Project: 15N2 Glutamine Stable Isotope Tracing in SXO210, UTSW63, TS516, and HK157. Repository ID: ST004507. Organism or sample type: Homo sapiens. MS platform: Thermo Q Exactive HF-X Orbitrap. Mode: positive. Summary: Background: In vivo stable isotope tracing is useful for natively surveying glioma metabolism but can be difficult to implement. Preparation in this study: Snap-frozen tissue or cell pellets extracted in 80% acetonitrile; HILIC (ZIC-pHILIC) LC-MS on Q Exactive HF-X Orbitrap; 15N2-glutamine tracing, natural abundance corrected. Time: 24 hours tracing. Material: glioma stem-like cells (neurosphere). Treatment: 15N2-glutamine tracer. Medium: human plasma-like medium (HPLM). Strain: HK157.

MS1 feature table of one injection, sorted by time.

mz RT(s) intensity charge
85.076 391 4.3e4 -
214.090 392 1.2e5 -
110.071 392 1.1e5 -
115.743 392 1.1e5 -
310.106 392 8.3e4 -
369.121 392 6.9e4 -
406.125 392 6.7e4 -
84.081 392 6.5e4 -
231.974 392 6.4e4 -
114.055 392 5.3e4 -
357.087 392 4.6e4 -
210.079 393 6.3e4 -
186.034 393 5.9e4 -
194.117 394 4.1e5 -
75.055 394 3.2e5 -
253.043 394 2.0e5 -
235.080 394 6.9e4 -
241.154 397 6.5e4 -
113.070 397 4.3e4 -
199.180 398 2.1e5 -
198.159 398 1.3e5 -
368.046 398 7.4e4 -
385.152 398 5.4e4 -
384.020 399 1.3e5 -
248.058 399 8.6e4 -
178.122 399 8.5e4 -
139.914 399 7.5e4 -
399.994 399 7.3e4 -
73.076 399 6.5e4 -
341.027 399 6.4e4 -
186.123 399 5.8e4 -
641.115 399 5.1e4 -
239.036 400 2.5e5 -
185.164 400 2.4e5 -
494.156 400 8.9e4 -
87.055 400 5.9e4 -
167.078 400 3.8e4 -
93.021 400 3.3e4 -
543.148 401 3.9e5 1
537.142 401 2.7e5 -
575.097 401 2.0e5 -
365.072 401 1.8e5 -
224.832 401 1.5e5 -
321.024 401 1.5e5 -
819.202 401 1.1e5 -
737.284 401 1.1e5 -
803.228 401 9.9e4 -
193.118 401 9.1e4 -
240.105 401 8.8e4 -
129.065 401 8.2e4 -
389.033 401 7.9e4 -
343.077 401 7.4e4 -
797.219 401 6.7e4 -
442.962 401 6.3e4 -
164.091 401 5.8e4 -
130.049 401 4.5e4 -
223.080 401 3.0e4 -
302.113 403 2.0e5 -
318.078 403 1.6e5 -
781.247 403 1.5e5 -
359.055 403 1.5e5 -
94.045 403 1.2e5 -
184.144 403 1.1e5 -
302.101 403 1.0e5 -
339.035 403 1.0e5 -
357.001 403 9.9e4 -
166.053 403 7.7e4 -
115.123 403 7.5e4 -
426.989 403 7.5e4 -
97.076 403 6.6e4 -
472.174 403 6.6e4 -
375.028 403 6.5e4 -
89.034 403 5.9e4 -
581.105 403 5.3e4 -
187.126 403 4.9e4 -
403.027 403 4.6e4 -
365.059 403 4.2e4 -
775.238 403 4.0e4 -
397.019 403 3.9e4 -
166.086 403 3.3e4 -
158.153 404 2.4e5 -
167.048 404 2.0e5 -
90.091 404 1.7e5 -
224.835 404 1.7e5 -
336.998 404 1.5e5 -
162.127 404 1.5e5 -
405.006 404 1.3e5 -
323.061 404 1.3e5 -
186.995 404 1.1e5 -
381.046 404 9.6e4 -
240.103 404 9.6e4 -
98.975 404 8.9e4 -
124.024 404 8.1e4 -
420.980 404 7.2e4 -
125.107 404 7.0e4 -
213.123 404 6.5e4 -
131.117 404 5.7e4 -
146.165 404 5.2e4 -
387.053 404 4.9e4 -
96.044 404 4.0e4 -
